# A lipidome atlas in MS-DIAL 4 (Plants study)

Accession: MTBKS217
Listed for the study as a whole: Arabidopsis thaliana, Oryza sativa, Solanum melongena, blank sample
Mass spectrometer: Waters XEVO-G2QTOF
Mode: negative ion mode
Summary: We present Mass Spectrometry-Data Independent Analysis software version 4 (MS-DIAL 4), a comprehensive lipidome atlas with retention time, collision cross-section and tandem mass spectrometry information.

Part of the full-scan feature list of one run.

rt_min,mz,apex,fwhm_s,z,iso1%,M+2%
6.78,116.9264,2.4e2,2,-,-,-
6.78,951.5188,2.3e2,5,1,75,-
6.78,146.9651,3.0e2,3,-,-,-
6.78,667.5883,2.8e2,1,-,-,-
6.79,595.5045,3.5e2,3,-,-,-
6.79,705.4682,2.3e2,3,-,-,-
6.79,226.8991,2.8e2,3,-,-,-
6.80,868.6768,3.2e2,2,-,-,-
6.80,669.4598,2.8e2,2,-,-,-
6.80,399.9315,2.7e2,3,-,-,-
6.80,125.0357,2.3e2,2,-,-,-
6.80,938.5422,5.0e2,2,-,-,-
6.80,142.8808,2.7e2,4,-,-,-
6.80,195.8146,5.4e2,2,-,-,-
6.80,144.8820,4.6e2,3,-,-,-
6.80,113.0335,2.3e2,2,-,-,-
6.81,124.0518,5.2e2,8,-,-,-
6.81,255.8196,4.5e2,3,-,-,-
6.81,127.0536,3.0e2,3,-,-,-
6.81,952.5037,2.3e2,3,-,-,-
6.81,106.0415,3.9e2,4,-,-,-
6.81,219.8498,3.6e2,2,-,-,-
6.82,671.4650,4.5e2,2,1,44,-
6.82,451.4114,4.1e2,1,-,-,-
6.82,608.4916,2.4e2,2,-,-,-
6.82,763.6017,3.8e2,2,1,56,-
6.82,148.0553,2.2e2,2,-,-,-
6.83,144.9257,3.6e2,1,-,-,-
6.83,1441.8698,2.8e2,2,-,-,-
6.83,243.9554,2.2e2,2,-,-,-
6.83,850.6010,3.1e2,2,-,-,-
6.83,939.5427,2.5e2,1,-,-,-
6.84,231.9322,4.6e2,9,-,-,-
6.84,127.0500,2.7e2,9,-,-,-
6.84,952.5227,2.5e2,2,-,-,-
6.84,110.0333,2.3e2,1,-,-,-
6.84,197.8090,5.4e2,1,-,-,-
6.84,546.4925,5.4e2,3,-,-,-
6.84,1447.9573,5.3e2,5,-,-,-
6.84,137.0092,2.5e2,2,-,-,-
6.84,122.0387,2.3e2,4,-,-,-
6.85,159.9768,6.9e2,15,-,-,-
6.85,467.4129,4.8e2,4,-,-,-
6.85,150.0668,3.3e2,3,-,-,-
6.85,221.8424,3.4e2,3,-,-,-
6.85,144.9232,3.4e2,7,-,-,-
6.85,201.9601,2.5e2,2,-,-,-
6.86,219.8461,6.4e2,7,-,-,-
6.86,495.4409,2.8e2,2,-,-,-
6.86,868.6680,2.5e2,5,-,-,-
6.87,952.5095,5.6e2,1,1,28,-
6.87,939.5324,5.4e2,4,-,-,-
6.87,585.5282,4.0e2,6,-,-,-
6.87,1443.9234,3.2e2,3,-,-,-
6.87,720.4909,2.8e2,3,-,-,-
6.87,561.5083,2.2e2,2,-,-,-
6.87,255.8248,4.8e2,10,-,-,-
6.87,320.7149,4.6e2,1,-,-,-
6.87,506.5059,3.2e2,3,-,-,-
6.88,601.5220,6.9e2,6,1,51,-
6.88,257.8187,6.6e2,5,-,-,-
6.88,671.4681,3.7e2,2,-,-,-
6.88,162.8912,2.8e2,2,-,-,-
6.89,107.0250,2.5e2,4,-,-,-
6.90,695.4674,4.4e2,10,-,-,-
6.90,110.0422,2.8e2,5,-,-,-
6.91,134.8937,3.1e2,8,-,-,-
6.92,959.9760,6.9e2,4,-,-,-
6.92,505.4991,5.6e2,5,-,-,-
6.92,641.3338,3.2e2,3,-,-,-
6.92,146.9674,2.6e2,5,-,-,-
6.92,961.9812,2.4e2,3,-,-,-
6.93,1446.9597,4.0e2,7,-,-,-
6.93,136.0501,3.2e2,11,-,-,-
6.93,693.4576,3.2e2,7,-,-,-
6.93,144.8800,6.0e2,9,-,-,-
6.93,693.4443,3.8e2,6,-,-,-
6.94,180.8634,2.3e2,4,-,-,-
6.96,925.6214,5.5e2,5,1,46,-
6.96,255.8200,5.1e2,9,-,-,-
6.96,106.0417,5.0e2,7,-,-,-
6.96,951.5201,3.1e2,5,-,-,-
6.96,125.0365,2.4e2,9,-,-,-
6.98,937.5491,3.4e2,4,-,-,-
6.98,257.8205,3.3e2,4,-,-,-
6.98,756.6679,3.0e2,5,-,-,-
6.98,609.5329,2.6e2,5,-,-,-
6.98,900.5960,2.5e2,5,-,-,-
6.99,137.0152,2.8e2,6,-,-,-
7.00,451.4210,6.0e2,5,-,-,-
7.00,137.0087,2.9e2,8,-,-,-
7.01,144.9235,4.1e2,10,-,-,-
7.02,938.5506,3.1e2,3,-,-,-
7.02,635.6042,2.4e2,2,-,-,-
7.02,259.8126,2.3e2,3,-,-,-
7.02,195.8078,4.9e2,3,-,-,-
7.02,258.8967,3.2e2,3,-,-,-
7.03,322.7197,3.4e2,3,-,-,-
7.03,546.4919,2.5e2,3,-,-,-
7.03,134.0362,4.1e2,7,-,-,-
